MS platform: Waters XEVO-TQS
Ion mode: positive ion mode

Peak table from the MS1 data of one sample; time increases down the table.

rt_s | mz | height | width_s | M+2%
507 | 612.184 | 8.4e7 | 16 | -
507 | 612.376 | 8.2e7 | 14 | -
507 | 612.056 | 8.1e7 | 14 | -
507 | 688.050 | 8.0e7 | 14 | -
507 | 612.504 | 7.9e7 | 12 | -
507 | 688.114 | 7.6e7 | 16 | -
507 | 612.440 | 7.6e7 | 12 | -
507 | 687.858 | 7.5e7 | 12 | -
507 | 687.986 | 7.4e7 | 16 | -
507 | 611.992 | 7.4e7 | 16 | -
507 | 687.922 | 7.3e7 | 14 | -
507 | 687.794 | 7.2e7 | 12 | -
507 | 612.632 | 7.2e7 | 8 | -
507 | 612.760 | 7.1e7 | 10 | -
507 | 612.696 | 7.0e7 | 16 | -
507 | 612.824 | 6.9e7 | 12 | -
507 | 687.730 | 6.7e7 | 8 | -
507 | 687.666 | 6.6e7 | 12 | -
507 | 688.242 | 6.6e7 | 14 | -
507 | 688.178 | 6.5e7 | 14 | -
507 | 687.410 | 6.2e7 | 8 | -
507 | 687.538 | 6.2e7 | 8 | -
507 | 687.602 | 6.2e7 | 12 | -
507 | 612.952 | 6.0e7 | 12 | -
507 | 688.370 | 5.8e7 | 16 | -
507 | 688.434 | 5.3e7 | 14 | -
507 | 687.346 | 5.0e7 | 8 | -
507 | 658.216 | 4.7e7 | 37 | -
507 | 658.600 | 4.5e7 | 39 | -
507 | 672.813 | 4.2e7 | 41 | -
507 | 658.792 | 4.1e7 | 39 | -
507 | 848.934 | 3.8e7 | 39 | -
507 | 805.400 | 3.7e7 | 41 | -
509 | 358.257 | 6.4e7 | 96 | -
511 | 363.508 | 7.8e7 | 108 | -
511 | 459.806 | 7.5e7 | 12 | -
513 | 521.398 | 1.0e8 | 16 | -
513 | 521.334 | 9.7e7 | 14 | -
513 | 521.590 | 9.6e7 | 10 | -
513 | 521.462 | 9.0e7 | 18 | -
513 | 521.719 | 8.8e7 | 14 | -
513 | 521.526 | 8.8e7 | 18 | -
513 | 414.923 | 8.5e7 | 14 | -
513 | 414.859 | 8.4e7 | 10 | -
513 | 521.783 | 7.6e7 | 12 | -
513 | 665.771 | 7.4e7 | 10 | -
513 | 665.963 | 6.7e7 | 10 | -
513 | 666.347 | 5.3e7 | 8 | -
515 | 665.578 | 8.3e7 | 10 | -
515 | 665.642 | 8.2e7 | 10 | -
515 | 665.514 | 7.8e7 | 12 | -
515 | 665.707 | 7.6e7 | 12 | -
515 | 665.899 | 7.6e7 | 12 | -
515 | 665.835 | 7.5e7 | 10 | -
515 | 665.386 | 7.4e7 | 10 | -
515 | 666.219 | 7.3e7 | 10 | -
515 | 666.155 | 7.2e7 | 10 | -
515 | 666.091 | 7.2e7 | 10 | -
515 | 666.027 | 7.2e7 | 10 | -
515 | 665.450 | 7.1e7 | 10 | -
515 | 666.283 | 7.1e7 | 10 | -
515 | 665.322 | 6.2e7 | 10 | -
515 | 820.509 | 3.9e7 | 14 | -
515 | 628.958 | 3.9e7 | 14 | -
517 | 761.162 | 4.8e7 | 59 | -
519 | 643.811 | 1.0e8 | 10 | -
519 | 644.131 | 1.0e8 | 10 | -
519 | 643.363 | 9.3e7 | 10 | -
519 | 644.195 | 9.1e7 | 10 | -
519 | 644.259 | 8.6e7 | 10 | -
519 | 644.323 | 8.4e7 | 10 | -
519 | 643.299 | 8.1e7 | 8 | -
519 | 643.171 | 7.7e7 | 10 | -
519 | 643.107 | 7.4e7 | 8 | -
519 | 644.387 | 6.9e7 | 8 | -
519 | 642.979 | 6.5e7 | 8 | -
519 | 279.626 | 5.4e7 | 65 | -
521 | 643.875 | 1.1e8 | 10 | -
521 | 643.939 | 1.0e8 | 10 | -
521 | 643.235 | 8.0e7 | 8 | -
521 | 803.992 | 5.4e7 | 94 | -
521 | 803.928 | 4.6e7 | 57 | -
521 | 849.254 | 4.3e7 | 55 | -
523 | 654.439 | 6.8e7 | 88 | -
523 | 848.037 | 4.9e7 | 100 | -
525 | 622.043 | 6.7e7 | 8 | -
525 | 573.578 | 5.7e7 | 33 | -
525 | 573.514 | 5.6e7 | 37 | -
525 | 573.386 | 5.4e7 | 37 | -
525 | 573.258 | 5.2e7 | 33 | -
525 | 573.322 | 5.1e7 | 33 | -
527 | 573.450 | 5.3e7 | 37 | -
529 | 573.194 | 4.6e7 | 31 | -
531 | 685.297 | 1.0e8 | 8 | -
535 | 805.016 | 5.6e7 | 98 | -
535 | 804.888 | 5.0e7 | 98 | -
535 | 805.272 | 5.0e7 | 94 | -
535 | 628.510 | 4.2e7 | 22 | -
535 | 363.636 | 4.2e7 | 22 | -
537 | 848.165 | 6.0e7 | 98 | -
537 | 761.098 | 5.7e7 | 98 | -
537 | 805.144 | 5.5e7 | 96 | -
537 | 717.180 | 4.7e7 | 24 | -
537 | 761.354 | 4.4e7 | 24 | -
537 | 628.446 | 4.4e7 | 24 | -
537 | 672.813 | 4.3e7 | 22 | -
537 | 673.069 | 4.1e7 | 22 | -
537 | 672.749 | 4.1e7 | 24 | -
537 | 658.408 | 4.1e7 | 16 | -
537 | 573.770 | 4.1e7 | 16 | -
537 | 820.381 | 3.9e7 | 22 | -
537 | 573.834 | 3.9e7 | 20 | -
537 | 658.472 | 3.9e7 | 22 | -
537 | 573.962 | 3.8e7 | 16 | -
539 | 759.946 | 6.1e7 | 24 | -
539 | 116.202 | 5.3e7 | 20 | -
539 | 761.162 | 5.3e7 | 24 | -
539 | 760.906 | 5.2e7 | 96 | -
539 | 116.266 | 4.8e7 | 14 | -
539 | 761.226 | 4.8e7 | 24 | -
539 | 761.290 | 4.8e7 | 24 | -
539 | 759.882 | 4.7e7 | 20 | -
539 | 848.934 | 4.7e7 | 24 | -
539 | 848.998 | 4.6e7 | 88 | -
539 | 657.960 | 4.5e7 | 24 | -
539 | 672.621 | 4.3e7 | 24 | -
539 | 573.066 | 4.1e7 | 16 | -
539 | 573.898 | 3.9e7 | 14 | -
539 | 761.482 | 3.7e7 | 18 | -
539 | 628.894 | 3.7e7 | 18 | -
539 | 543.487 | 3.5e7 | 20 | -
541 | 700.086 | 5.7e7 | 24 | -
541 | 700.278 | 5.4e7 | 24 | -
541 | 700.342 | 5.4e7 | 22 | -
541 | 700.214 | 5.4e7 | 24 | -
541 | 700.854 | 5.2e7 | 20 | -
541 | 700.662 | 5.2e7 | 22 | -
541 | 804.952 | 5.1e7 | 24 | -
541 | 701.046 | 5.1e7 | 24 | -
541 | 116.074 | 5.1e7 | 35 | -
541 | 700.982 | 5.0e7 | 24 | -
541 | 701.110 | 5.0e7 | 24 | -
541 | 760.842 | 4.9e7 | 96 | -
541 | 715.899 | 4.9e7 | 49 | -
541 | 700.598 | 4.8e7 | 22 | -
541 | 700.726 | 4.8e7 | 22 | -
541 | 699.958 | 4.8e7 | 20 | -
541 | 700.918 | 4.7e7 | 20 | -
541 | 700.470 | 4.7e7 | 22 | -
541 | 849.190 | 4.6e7 | 24 | -
541 | 849.254 | 4.5e7 | 24 | -
541 | 717.244 | 4.4e7 | 22 | -
541 | 700.790 | 4.4e7 | 20 | -
541 | 699.894 | 4.4e7 | 20 | -
541 | 717.308 | 4.3e7 | 22 | -
541 | 521.526 | 4.2e7 | 22 | -
541 | 672.877 | 4.2e7 | 20 | -
541 | 672.685 | 4.1e7 | 24 | -
541 | 658.856 | 3.8e7 | 22 | -
541 | 849.510 | 3.7e7 | 18 | -
541 | 776.207 | 3.7e7 | 18 | -
541 | 744.197 | 3.7e7 | 22 | -
541 | 820.125 | 3.7e7 | 16 | -
541 | 543.871 | 3.7e7 | 14 | -
541 | 819.997 | 3.6e7 | 14 | -
541 | 788.179 | 3.5e7 | 20 | -
541 | 715.835 | 3.5e7 | 10 | -
541 | 732.225 | 3.4e7 | 12 | -
541 | 776.527 | 3.4e7 | 16 | -
541 | 717.436 | 3.4e7 | 18 | -
541 | 499.566 | 3.4e7 | 20 | -
543 | 700.150 | 5.5e7 | 24 | -
543 | 848.678 | 5.3e7 | 96 | -
543 | 671.981 | 5.2e7 | 27 | -
543 | 849.062 | 4.9e7 | 24 | -
543 | 700.534 | 4.8e7 | 22 | -
543 | 849.318 | 4.5e7 | 24 | -
543 | 100.192 | 4.4e7 | 14 | -
543 | 100.128 | 4.3e7 | 10 | -
543 | 521.462 | 4.2e7 | 22 | -
543 | 673.133 | 4.2e7 | 16 | -
543 | 805.592 | 4.2e7 | 22 | -
543 | 701.174 | 4.2e7 | 24 | -
543 | 100.064 | 4.1e7 | 10 | -
543 | 521.783 | 4.1e7 | 18 | -
543 | 820.189 | 4.0e7 | 22 | -
543 | 701.238 | 4.0e7 | 20 | -
543 | 820.317 | 3.9e7 | 18 | -
543 | 99.935 | 3.9e7 | 20 | -
543 | 99.871 | 3.8e7 | 8 | -
543 | 658.152 | 3.8e7 | 18 | -
543 | 99.999 | 3.8e7 | 16 | -
543 | 584.270 | 3.6e7 | 14 | -
543 | 744.069 | 3.6e7 | 20 | -
543 | 543.423 | 3.6e7 | 16 | -
543 | 701.302 | 3.6e7 | 18 | -
543 | 521.847 | 3.5e7 | 20 | -
543 | 776.271 | 3.5e7 | 12 | -
543 | 744.709 | 3.5e7 | 18 | -
543 | 821.085 | 3.3e7 | 18 | -
543 | 776.591 | 3.2e7 | 14 | -
545 | 655.079 | 1.1e8 | 88 | -
545 | 655.143 | 1.0e8 | 90 | -
545 | 655.207 | 1.0e8 | 90 | -
545 | 655.335 | 9.1e7 | 88 | -
545 | 655.271 | 9.0e7 | 90 | -
545 | 655.463 | 8.0e7 | 92 | -
545 | 655.591 | 7.9e7 | 90 | -
545 | 655.527 | 7.9e7 | 90 | -
545 | 655.719 | 7.7e7 | 88 | -
545 | 116.010 | 5.3e7 | 33 | -
545 | 115.946 | 5.3e7 | 20 | -
545 | 848.742 | 5.0e7 | 88 | -
545 | 849.126 | 5.0e7 | 24 | -
545 | 848.806 | 5.0e7 | 86 | -
545 | 672.557 | 4.9e7 | 27 | -
545 | 628.126 | 4.7e7 | 22 | -
545 | 672.941 | 4.4e7 | 22 | -
545 | 849.382 | 4.3e7 | 24 | -
545 | 658.728 | 4.3e7 | 22 | -
545 | 658.536 | 4.2e7 | 20 | -
545 | 849.446 | 4.1e7 | 20 | -
545 | 776.143 | 3.7e7 | 16 | -
545 | 701.366 | 3.7e7 | 18 | -
545 | 744.581 | 3.7e7 | 20 | -
545 | 658.344 | 3.7e7 | 20 | -
545 | 521.719 | 3.6e7 | 22 | -
545 | 820.701 | 3.6e7 | 18 | -
545 | 658.280 | 3.5e7 | 14 | -
545 | 584.142 | 3.5e7 | 12 | -
545 | 543.295 | 3.5e7 | 16 | -
545 | 584.398 | 3.4e7 | 14 | -
545 | 832.161 | 3.2e7 | 20 | -
548 | 655.783 | 7.7e7 | 88 | -
548 | 69.066 | 7.5e7 | 47 | -
548 | 68.874 | 7.1e7 | 49 | -
548 | 68.938 | 6.9e7 | 53 | -
548 | 68.810 | 6.4e7 | 39 | -
548 | 115.882 | 5.4e7 | 27 | -
548 | 700.406 | 5.3e7 | 24 | -
548 | 848.614 | 5.2e7 | 98 | -
548 | 115.754 | 4.9e7 | 16 | -
548 | 627.997 | 4.8e7 | 22 | -
548 | 848.870 | 4.8e7 | 41 | -
548 | 628.382 | 4.8e7 | 24 | -
548 | 628.062 | 4.8e7 | 24 | -
548 | 658.664 | 4.8e7 | 24 | -
548 | 658.024 | 4.7e7 | 20 | -
548 | 628.318 | 4.7e7 | 24 | -
548 | 805.336 | 4.4e7 | 24 | -
548 | 521.398 | 4.3e7 | 24 | -
548 | 658.088 | 4.3e7 | 22 | -
548 | 658.600 | 4.1e7 | 24 | -
548 | 521.590 | 4.1e7 | 20 | -
548 | 116.330 | 4.1e7 | 14 | -
548 | 658.792 | 4.1e7 | 24 | -
548 | 847.973 | 4.1e7 | 24 | -
548 | 654.375 | 4.0e7 | 16 | -
548 | 788.307 | 3.9e7 | 20 | -
548 | 820.253 | 3.9e7 | 18 | -
548 | 658.216 | 3.8e7 | 14 | -
548 | 717.372 | 3.8e7 | 20 | -
548 | 744.325 | 3.7e7 | 20 | -
548 | 521.654 | 3.7e7 | 16 | -
548 | 820.061 | 3.7e7 | 12 | -
548 | 776.335 | 3.6e7 | 10 | -
548 | 499.374 | 3.6e7 | 16 | -
548 | 521.142 | 3.6e7 | 16 | -
548 | 584.206 | 3.5e7 | 16 | -
548 | 776.399 | 3.5e7 | 12 | -
548 | 499.438 | 3.4e7 | 18 | -
548 | 627.870 | 3.4e7 | 8 | -
548 | 68.554 | 3.3e7 | 10 | -
548 | 551.746 | 3.2e7 | 12 | -
550 | 565.511 | 9.2e7 | 10 | -
550 | 565.383 | 9.0e7 | 10 | -
550 | 565.575 | 8.9e7 | 10 | -
550 | 565.319 | 8.8e7 | 12 | -
550 | 565.447 | 8.8e7 | 14 | -
550 | 565.639 | 8.6e7 | 10 | -
550 | 565.255 | 8.2e7 | 14 | -
550 | 69.002 | 7.6e7 | 51 | -
550 | 565.831 | 7.5e7 | 12 | -
550 | 565.895 | 7.4e7 | 10 | -
550 | 565.127 | 7.4e7 | 8 | -
550 | 565.703 | 7.3e7 | 18 | -
550 | 69.194 | 7.1e7 | 41 | -
550 | 565.767 | 7.1e7 | 14 | -
550 | 565.191 | 7.1e7 | 14 | -
550 | 69.130 | 7.1e7 | 39 | -
550 | 565.959 | 7.0e7 | 10 | -
550 | 68.746 | 6.8e7 | 41 | -
550 | 566.087 | 6.5e7 | 10 | -
550 | 565.063 | 6.0e7 | 10 | -
550 | 69.258 | 6.0e7 | 41 | -
550 | 69.322 | 5.4e7 | 41 | -
550 | 68.682 | 5.3e7 | 24 | -
550 | 68.618 | 5.0e7 | 18 | -
550 | 564.999 | 4.8e7 | 8 | -
550 | 627.933 | 4.2e7 | 18 | -
550 | 820.509 | 4.2e7 | 22 | -
550 | 658.920 | 4.0e7 | 24 | -
550 | 658.984 | 3.9e7 | 14 | -
550 | 744.133 | 3.9e7 | 20 | -
550 | 744.261 | 3.7e7 | 20 | -
550 | 543.935 | 3.7e7 | 14 | -
550 | 587.343 | 3.6e7 | 12 | -
550 | 521.206 | 3.5e7 | 16 | -
550 | 543.359 | 3.5e7 | 20 | -
550 | 358.193 | 3.5e7 | 8 | -
550 | 776.079 | 3.4e7 | 12 | -
552 | 587.471 | 3.9e7 | 10 | -
552 | 805.528 | 3.8e7 | 22 | -
552 | 832.353 | 3.5e7 | 14 | -
556 | 172.046 | 8.4e7 | 8 | -
556 | 171.982 | 8.1e7 | 8 | -
556 | 171.854 | 8.1e7 | 8 | -
556 | 171.918 | 8.0e7 | 8 | -
556 | 172.110 | 7.7e7 | 8 | -
556 | 171.790 | 7.5e7 | 8 | -
556 | 171.661 | 7.2e7 | 8 | -
556 | 172.174 | 7.0e7 | 8 | -
556 | 172.238 | 6.9e7 | 8 | -
556 | 171.725 | 6.7e7 | 8 | -
556 | 172.302 | 6.4e7 | 8 | -
556 | 171.597 | 6.1e7 | 8 | -
556 | 171.533 | 4.9e7 | 8 | -
556 | 174.031 | 4.2e7 | 8 | -
556 | 174.095 | 3.8e7 | 8 | -
556 | 173.967 | 3.8e7 | 8 | -
556 | 173.839 | 3.8e7 | 8 | -
556 | 173.775 | 3.2e7 | 8 | -
560 | 267.908 | 5.5e7 | 12 | -
560 | 265.859 | 5.4e7 | 8 | -
560 | 267.844 | 5.4e7 | 10 | -
560 | 265.667 | 5.3e7 | 10 | -
560 | 265.987 | 5.3e7 | 8 | -
560 | 265.795 | 5.3e7 | 8 | -
560 | 265.731 | 5.2e7 | 12 | -
560 | 268.036 | 5.1e7 | 10 | -
560 | 267.780 | 5.0e7 | 10 | -
560 | 267.972 | 4.9e7 | 12 | -
560 | 266.051 | 4.9e7 | 10 | -
560 | 265.923 | 4.9e7 | 12 | -
560 | 266.115 | 4.8e7 | 8 | -
560 | 268.100 | 4.8e7 | 8 | -
560 | 267.716 | 4.7e7 | 12 | -
560 | 267.588 | 4.5e7 | 10 | -
560 | 266.179 | 4.4e7 | 10 | -
560 | 267.652 | 4.1e7 | 10 | -
560 | 268.164 | 4.1e7 | 8 | -
560 | 266.243 | 3.8e7 | 8 | -
560 | 267.524 | 3.8e7 | 10 | -
560 | 265.475 | 3.7e7 | 8 | -
560 | 267.460 | 3.6e7 | 8 | -
560 | 267.396 | 3.6e7 | 8 | -
560 | 266.307 | 3.4e7 | 8 | -
560 | 268.228 | 3.2e7 | 8 | -
560 | 268.292 | 3.1e7 | 8 | -
560 | 268.356 | 2.9e7 | 8 | -
560 | 265.411 | 2.6e7 | 8 | -
560 | 266.371 | 2.6e7 | 10 | -
562 | 183.124 | 9.0e7 | 8 | -
562 | 182.676 | 8.4e7 | 8 | -
562 | 144.252 | 7.8e7 | 16 | -
562 | 182.548 | 6.6e7 | 8 | -
562 | 147.583 | 6.2e7 | 16 | -
562 | 147.839 | 5.8e7 | 16 | -
562 | 183.381 | 5.7e7 | 8 | -
562 | 147.647 | 5.6e7 | 16 | -
562 | 147.711 | 5.6e7 | 16 | -
562 | 167.051 | 5.6e7 | 6 | -
562 | 147.775 | 5.5e7 | 16 | -
562 | 139.001 | 5.4e7 | 6 | -
562 | 147.967 | 5.4e7 | 16 | -
562 | 166.923 | 5.3e7 | 6 | -
562 | 138.937 | 5.3e7 | 8 | -
562 | 148.031 | 5.3e7 | 16 | -
562 | 139.065 | 5.3e7 | 8 | -
562 | 147.903 | 5.2e7 | 16 | -
562 | 139.129 | 5.1e7 | 8 | -
562 | 139.257 | 5.1e7 | 6 | -
562 | 166.987 | 5.0e7 | 12 | -
562 | 167.243 | 5.0e7 | 6 | -
562 | 138.809 | 5.0e7 | 6 | -
562 | 148.095 | 5.0e7 | 16 | -
562 | 139.193 | 4.9e7 | 6 | -
562 | 144.188 | 4.9e7 | 14 | -
562 | 138.873 | 4.8e7 | 8 | -
562 | 182.484 | 4.8e7 | 14 | -
562 | 148.223 | 4.3e7 | 14 | -
562 | 138.745 | 4.3e7 | 8 | -
562 | 138.681 | 4.2e7 | 6 | -
562 | 139.321 | 4.0e7 | 8 | -
562 | 144.124 | 3.7e7 | 14 | -
562 | 138.617 | 3.6e7 | 10 | -
562 | 144.060 | 3.2e7 | 14 | -
562 | 143.996 | 2.4e7 | 8 | -
562 | 224.044 | 2.1e7 | 8 | -
562 | 180.115 | 2.0e7 | 6 | -
